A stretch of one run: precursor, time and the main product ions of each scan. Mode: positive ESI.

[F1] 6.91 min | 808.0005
125.0000 Th / 26
184.0737 Th / 799
185.0766 Th / 120
625.5142 Th / 25
749.5070 Th / 31
786.5980 Th / 489
787.6022 Th / 1000
788.6048 Th / 208

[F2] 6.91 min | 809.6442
125.0003 Th / 21
184.0739 Th / 1000
750.5106 Th / 26
786.5998 Th / 97
787.6031 Th / 75
788.6055 Th / 23
808.0037 Th / 29
809.6476 Th / 461

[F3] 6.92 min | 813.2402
125.0002 Th / 28
184.0739 Th / 1000
185.0769 Th / 275
186.0781 Th / 144
809.5868 Th / 21
810.5974 Th / 107
811.0052 Th / 33

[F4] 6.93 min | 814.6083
184.0739 Th / 146
185.0770 Th / 53
186.0781 Th / 43
187.0807 Th / 8
814.6153 Th / 1000

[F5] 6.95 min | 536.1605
149.0444 Th / 61
167.0556 Th / 112
223.0639 Th / 23
225.0434 Th / 32
239.0963 Th / 64
281.0520 Th / 100
283.0302 Th / 38
299.0620 Th / 1000
344.9763 Th / 147
359.0299 Th / 125
415.0370 Th / 237
503.1063 Th / 313
519.1392 Th / 257
536.1632 Th / 992

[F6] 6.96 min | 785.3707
184.0736 Th / 1000
185.0768 Th / 61
299.0624 Th / 105
344.9793 Th / 21
415.0367 Th / 28
503.1082 Th / 47
519.1384 Th / 35
536.1638 Th / 117

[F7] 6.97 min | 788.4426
125.0004 Th / 38
184.0738 Th / 1000
185.0768 Th / 394
186.0784 Th / 162
786.0790 Th / 92

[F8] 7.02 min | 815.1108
124.9991 Th / 34
184.0726 Th / 1000
185.0757 Th / 289
186.0768 Th / 173
187.0799 Th / 25
812.0111 Th / 21

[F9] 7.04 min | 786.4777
86.0975 Th / 38
124.9996 Th / 87
184.0725 Th / 1000
184.8505 Th / 33
184.8625 Th / 57
184.9586 Th / 83
185.0645 Th / 84
185.1664 Th / 69
502.3265 Th / 34
506.3569 Th / 26
524.3683 Th / 91
603.5318 Th / 35
784.0798 Th / 278
784.6557 Th / 24

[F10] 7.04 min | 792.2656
124.9997 Th / 48
184.0727 Th / 1000
502.3272 Th / 27
506.3613 Th / 24
524.3665 Th / 58
603.5261 Th / 49
651.5319 Th / 180
786.5964 Th / 901

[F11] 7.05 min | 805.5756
184.0724 Th / 183
502.3268 Th / 165
506.3600 Th / 133
603.5280 Th / 62
607.5642 Th / 60
651.5321 Th / 546
765.4688 Th / 43
782.5648 Th / 35
786.5953 Th / 340
786.6439 Th / 35
787.6160 Th / 54
791.6159 Th / 82
792.5782 Th / 1000
805.5691 Th / 446

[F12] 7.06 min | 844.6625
184.0729 Th / 310
786.5981 Th / 1000
836.6132 Th / 505

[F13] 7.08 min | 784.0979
184.0726 Th / 1000
185.0757 Th / 75
387.2890 Th / 74
390.2774 Th / 28
635.5399 Th / 29
774.5944 Th / 76
776.6017 Th / 781

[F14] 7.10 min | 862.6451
184.0726 Th / 655
652.5312 Th / 64
776.5209 Th / 56
835.5999 Th / 1000
836.6132 Th / 139

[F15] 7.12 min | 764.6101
184.0732 Th / 571
579.5341 Th / 107
720.5889 Th / 1000
764.6140 Th / 793

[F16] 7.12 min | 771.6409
184.0728 Th / 811
579.5334 Th / 147
628.5299 Th / 44
629.5421 Th / 56
630.5496 Th / 520
720.5887 Th / 318
753.6201 Th / 27
764.6124 Th / 1000

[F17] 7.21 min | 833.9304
184.0725 Th / 591
651.5299 Th / 44
775.5213 Th / 49
800.6127 Th / 1000
812.6130 Th / 157
813.6167 Th / 146
814.6213 Th / 32

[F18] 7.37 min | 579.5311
57.0734 Th / 18
85.1020 Th / 15
123.1167 Th / 28
143.0153 Th / 113
161.0274 Th / 14
253.2507 Th / 36
329.2128 Th / 194
515.4117 Th / 511
516.8871 Th / 14
532.4367 Th / 98
533.9650 Th / 25
534.4614 Th / 21
562.4462 Th / 29
579.5307 Th / 1000

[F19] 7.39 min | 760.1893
184.0730 Th / 1000
185.0750 Th / 30
294.3146 Th / 30
307.2972 Th / 26
361.2726 Th / 316
392.2913 Th / 158
611.5377 Th / 95
734.5494 Th / 25
752.5536 Th / 608
758.1485 Th / 29

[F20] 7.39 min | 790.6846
124.9992 Th / 37
184.0726 Th / 1000
185.0756 Th / 410
186.0771 Th / 180
760.5828 Th / 104
788.0870 Th / 98

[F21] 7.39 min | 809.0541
184.0726 Th / 459
655.5616 Th / 111
788.6080 Th / 24
796.6179 Th / 1000

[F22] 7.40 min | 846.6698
184.0726 Th / 237
788.6133 Th / 1000
838.6277 Th / 272
846.6612 Th / 236

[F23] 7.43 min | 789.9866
86.0976 Th / 28
124.9998 Th / 70
184.0727 Th / 1000
184.9601 Th / 45
185.0754 Th / 328
186.0773 Th / 21
525.3721 Th / 24
787.0891 Th / 123

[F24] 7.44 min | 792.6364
184.0728 Th / 138
185.0755 Th / 55
186.0773 Th / 45
187.0798 Th / 10
651.5674 Th / 6
790.0864 Th / 7
792.6270 Th / 1000

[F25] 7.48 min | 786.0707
184.0732 Th / 1000
264.2679 Th / 20
602.5836 Th / 22
764.6380 Th / 41
767.6400 Th / 20
782.5656 Th / 44

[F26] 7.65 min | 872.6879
184.0725 Th / 149
814.6292 Th / 1000
864.6430 Th / 405
872.6766 Th / 281

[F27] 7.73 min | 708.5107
439.2036 Th / 41
495.2646 Th / 179
551.3290 Th / 217
567.5602 Th / 43
607.3897 Th / 387
663.4526 Th / 672
685.4333 Th / 587
708.5084 Th / 1000

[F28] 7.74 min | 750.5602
88.1126 Th / 70
184.0732 Th / 92
185.0761 Th / 21
369.3522 Th / 41
580.5363 Th / 89
708.5132 Th / 34
721.5021 Th / 1000
750.5544 Th / 750

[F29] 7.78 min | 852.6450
124.9999 Th / 22
184.0734 Th / 859
793.5702 Th / 23
795.6672 Th / 61
813.6820 Th / 508
852.6445 Th / 1000

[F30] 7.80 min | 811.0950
184.0730 Th / 1000
185.0762 Th / 59
626.5829 Th / 483
627.5819 Th / 162
628.5873 Th / 24
668.5952 Th / 24
750.5720 Th / 844
751.5765 Th / 262
752.5254 Th / 24
752.5803 Th / 48
787.6622 Th / 41
804.5897 Th / 91
807.0475 Th / 23
809.5815 Th / 164

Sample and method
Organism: Mus musculus
Sample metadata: time: 10 months; treatment: maternal Western diet plus BPA; material: plasma
Study: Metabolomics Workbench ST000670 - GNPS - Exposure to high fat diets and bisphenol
